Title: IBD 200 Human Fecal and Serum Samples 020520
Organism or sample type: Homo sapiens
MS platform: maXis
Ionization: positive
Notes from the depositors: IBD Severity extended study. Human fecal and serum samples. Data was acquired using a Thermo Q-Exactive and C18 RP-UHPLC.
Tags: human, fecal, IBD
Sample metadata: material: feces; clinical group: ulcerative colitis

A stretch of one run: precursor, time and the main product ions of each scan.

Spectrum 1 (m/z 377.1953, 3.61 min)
- LARGE (>40%): 377.1933
- MEDIUM (10-40%): 374.6846 / 375.1865
- SMALL (<10%): 98.9719 / 302.8686 / 312.9108 / 324.9025 / 352.1690

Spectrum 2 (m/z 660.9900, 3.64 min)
- LARGE (>40%): 657.3680 / 658.3707
- MEDIUM (10-40%): 659.3750
- SMALL (<10%): 656.1525 / 658.2755

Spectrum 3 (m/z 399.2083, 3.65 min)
- LARGE (>40%): 399.2073
- MEDIUM (10-40%): 396.6998
- SMALL (<10%): 130.9998 / 133.9682 / 233.0634 / 393.2055 / 396.2050 / 397.1989 / 397.2444

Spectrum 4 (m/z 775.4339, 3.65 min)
- LARGE (>40%): 775.4325
- SMALL (<10%): 157.0811 / 465.1851 / 622.0267 / 644.0164 / 673.0319

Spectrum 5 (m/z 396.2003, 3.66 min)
- LARGE (>40%): 396.1978
- MEDIUM (10-40%): 374.1843
- SMALL (<10%): 115.9574 / 120.0760 / 183.1107 / 201.1277 / 207.0502 / 311.9554 / 349.1833 / 365.6874

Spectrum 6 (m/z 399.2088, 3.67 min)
- LARGE (>40%): 399.2082
- MEDIUM (10-40%): 396.6982
- SMALL (<10%): 113.9630 / 232.9217 / 366.8815 / 374.6872 / 395.7251 / 396.1998 / 397.1999 / 397.6975

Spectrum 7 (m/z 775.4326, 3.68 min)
- LARGE (>40%): 775.4293
- SMALL (<10%): 101.0577 / 157.0814

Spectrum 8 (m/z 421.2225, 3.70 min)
- LARGE (>40%): 421.2210
- MEDIUM (10-40%): 418.2078 / 418.7192
- SMALL (<10%): 308.1133 / 313.2067 / 316.9496 / 358.0928 / 375.1974 / 379.1779 / 393.2051 / 405.2101 / 419.2195

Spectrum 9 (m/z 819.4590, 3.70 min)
- LARGE (>40%): 819.4542
- SMALL (<10%): 442.1327 / 692.1691

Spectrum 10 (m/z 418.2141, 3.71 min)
- LARGE (>40%): 418.2118
- SMALL (<10%): 89.0586 / 166.1093 / 256.1286 / 268.9114 / 332.0114 / 374.6875 / 396.1951 / 396.7027

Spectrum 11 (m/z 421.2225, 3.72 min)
- LARGE (>40%): 421.2210
- MEDIUM (10-40%): 418.2118 / 418.7123
- SMALL (<10%): 89.0578 / 131.0003 / 133.0813 / 187.1424 / 282.9007 / 295.1964 / 306.1297 / 317.1505 / 331.2115 / 346.8581 / 419.2154

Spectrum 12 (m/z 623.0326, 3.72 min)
- LARGE (>40%): 540.0056 / 623.0322
- MEDIUM (10-40%): 393.9690 / 455.9880 / 475.9909 / 477.9891 / 558.0132
- SMALL (<10%): 331.9509 / 351.9591 / 395.9645 / 413.9719 / 415.9687 / 541.0099 / 559.0162

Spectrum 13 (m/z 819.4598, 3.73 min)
- LARGE (>40%): 819.4574
- SMALL (<10%): 199.1266

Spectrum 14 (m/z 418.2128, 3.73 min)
- LARGE (>40%): 418.2138
- MEDIUM (10-40%): 396.2014
- SMALL (<10%): 84.0806 / 349.1846 / 352.1691

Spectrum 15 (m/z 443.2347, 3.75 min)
- LARGE (>40%): 443.2342
- MEDIUM (10-40%): 440.2263
- SMALL (<10%): 133.0849 / 229.1505 / 233.0719 / 303.1742 / 393.2090 / 405.2152 / 440.7317 / 441.2289 / 441.7216

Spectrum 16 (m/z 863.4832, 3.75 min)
- LARGE (>40%): 863.4821
- SMALL (<10%): 241.0614 / 644.0001 / 760.8090

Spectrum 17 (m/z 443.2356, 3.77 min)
- LARGE (>40%): 443.2335
- MEDIUM (10-40%): 440.2251 / 440.7259
- SMALL (<10%): 84.0798 / 101.0528 / 124.0742 / 133.0821 / 197.1222 / 231.1651 / 349.1875 / 405.2071 / 418.2133 / 418.7204 / 441.2245

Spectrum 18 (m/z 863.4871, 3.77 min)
- LARGE (>40%): 863.4842
- SMALL (<10%): 644.0087 / 742.8273

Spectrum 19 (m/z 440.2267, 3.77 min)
- LARGE (>40%): 440.2245
- MEDIUM (10-40%): 283.1722 / 393.2008 / 418.2121
- SMALL (<10%): 145.0847 / 177.1105 / 205.1703 / 349.1854

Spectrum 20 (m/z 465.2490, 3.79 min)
- LARGE (>40%): 465.2471
- MEDIUM (10-40%): 462.2407 / 462.7412
- SMALL (<10%): 133.0843 / 145.0827 / 317.1537 / 325.1985 / 349.1896 / 392.9162 / 412.0034 / 414.4636 / 418.2152 / 420.9196 / 437.2303 / 448.0766

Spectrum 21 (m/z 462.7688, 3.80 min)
- LARGE (>40%): 89.0568 / 133.0852 / 440.2337
- MEDIUM (10-40%): 325.0104 / 344.1486 / 366.9330 / 370.8813

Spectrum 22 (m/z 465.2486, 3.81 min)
- LARGE (>40%): 465.2472
- SMALL (<10%): 89.0570 / 101.0588 / 120.0778 / 180.0985 / 233.0642 / 350.1856 / 352.8636 / 376.3809 / 388.8905 / 393.2060 / 396.0465 / 401.4711 / 431.5212 / 437.2409 / 440.2190 / 448.0700 / 462.2377 / 462.7399 / 463.7437

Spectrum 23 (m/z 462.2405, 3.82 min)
- LARGE (>40%): 462.2403
- SMALL (<10%): 245.1794 / 385.8626 / 428.9595 / 443.1823

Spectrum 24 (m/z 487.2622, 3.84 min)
- LARGE (>40%): 487.2612
- MEDIUM (10-40%): 484.2523
- SMALL (<10%): 89.0594 / 133.0823 / 156.0717 / 261.1285 / 263.1370 / 405.2018 / 437.2409 / 480.7140 / 484.7537 / 485.2556

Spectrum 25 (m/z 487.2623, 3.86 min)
- LARGE (>40%): 487.2616
- MEDIUM (10-40%): 484.2565
- SMALL (<10%): 147.1199 / 393.2073 / 484.7538 / 485.2527

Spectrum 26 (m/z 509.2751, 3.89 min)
- LARGE (>40%): 509.2731
- SMALL (<10%): 89.0584 / 133.0835 / 136.0341 / 177.1052 / 283.1025 / 284.1104 / 305.1554 / 350.1795 / 397.1683 / 449.2349 / 459.1162 / 462.2320 / 506.2623 / 506.7634 / 507.2694 / 507.7618

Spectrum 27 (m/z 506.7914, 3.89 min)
- LARGE (>40%): 89.0590 / 133.0827
- MEDIUM (10-40%): 263.1372 / 347.1826 / 349.1786 / 404.9447 / 434.8588 / 495.3674

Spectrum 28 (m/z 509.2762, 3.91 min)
- LARGE (>40%): 509.2718
- SMALL (<10%): 89.0585 / 101.0582 / 133.0836 / 149.0079 / 194.0805 / 283.1051 / 299.0597 / 301.1172 / 347.0794 / 388.1724 / 412.3116 / 506.2641 / 506.7763 / 507.2734

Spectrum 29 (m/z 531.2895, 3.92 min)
- LARGE (>40%): 531.2876
- SMALL (<10%): 89.0570 / 246.1132 / 323.0967 / 355.1205 / 528.2773 / 528.7942 / 529.2821

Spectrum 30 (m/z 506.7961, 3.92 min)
- LARGE (>40%): 89.0565 / 133.0836 / 437.2245
- MEDIUM (10-40%): 91.0742 / 122.1625 / 261.1285 / 333.1346 / 373.0648 / 488.2408

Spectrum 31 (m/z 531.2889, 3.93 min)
- LARGE (>40%): 531.2871
- SMALL (<10%): 89.0593 / 323.0966 / 355.1272 / 526.5976 / 528.2334 / 528.2775 / 528.7838 / 529.2830

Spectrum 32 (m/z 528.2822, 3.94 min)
- LARGE (>40%): 528.2807
- MEDIUM (10-40%): 86.0942 / 89.0617 / 312.1371 / 323.0956 / 449.7389 / 466.9833 / 470.9185

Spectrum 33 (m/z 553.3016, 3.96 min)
- LARGE (>40%): 553.2986
- SMALL (<10%): 133.0846 / 388.8979 / 532.3120 / 550.2890 / 550.7933 / 551.2852

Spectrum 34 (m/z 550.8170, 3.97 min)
- LARGE (>40%): 86.0934 / 144.0761 / 475.1882 / 528.8197

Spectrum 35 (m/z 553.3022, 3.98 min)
- LARGE (>40%): 553.3010
- MEDIUM (10-40%): 550.8016
- SMALL (<10%): 159.0900 / 177.1081 / 288.9219 / 380.4301 / 452.8912 / 550.2798

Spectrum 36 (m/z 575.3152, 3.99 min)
- LARGE (>40%): 575.3121
- MEDIUM (10-40%): 572.3053
- SMALL (<10%): 133.0841 / 279.1337 / 573.3006

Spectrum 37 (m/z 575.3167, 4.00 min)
- LARGE (>40%): 575.3140
- MEDIUM (10-40%): 572.3063
- SMALL (<10%): 380.2563 / 561.2051 / 572.8049 / 573.3058

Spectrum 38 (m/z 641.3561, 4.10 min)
- LARGE (>40%): 180.1032 / 465.0107 / 602.0165 / 641.3486

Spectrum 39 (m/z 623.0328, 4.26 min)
- LARGE (>40%): 540.0047 / 623.0320
- MEDIUM (10-40%): 393.9686 / 415.9721 / 455.9847 / 475.9933 / 477.9881 / 558.0148
- SMALL (<10%): 269.9350 / 289.9402 / 331.9550 / 354.9373 / 395.9604 / 413.9741 / 457.9854 / 478.9833 / 541.0087 / 559.0161

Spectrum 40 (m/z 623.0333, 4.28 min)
- LARGE (>40%): 540.0069 / 623.0316
- MEDIUM (10-40%): 393.9691 / 413.9779 / 455.9864 / 475.9919 / 477.9875 / 558.0140
- SMALL (<10%): 125.9900 / 331.9496 / 333.9460 / 351.9581 / 353.9533 / 415.9733 / 416.9594 / 457.9782 / 478.9821 / 541.0089
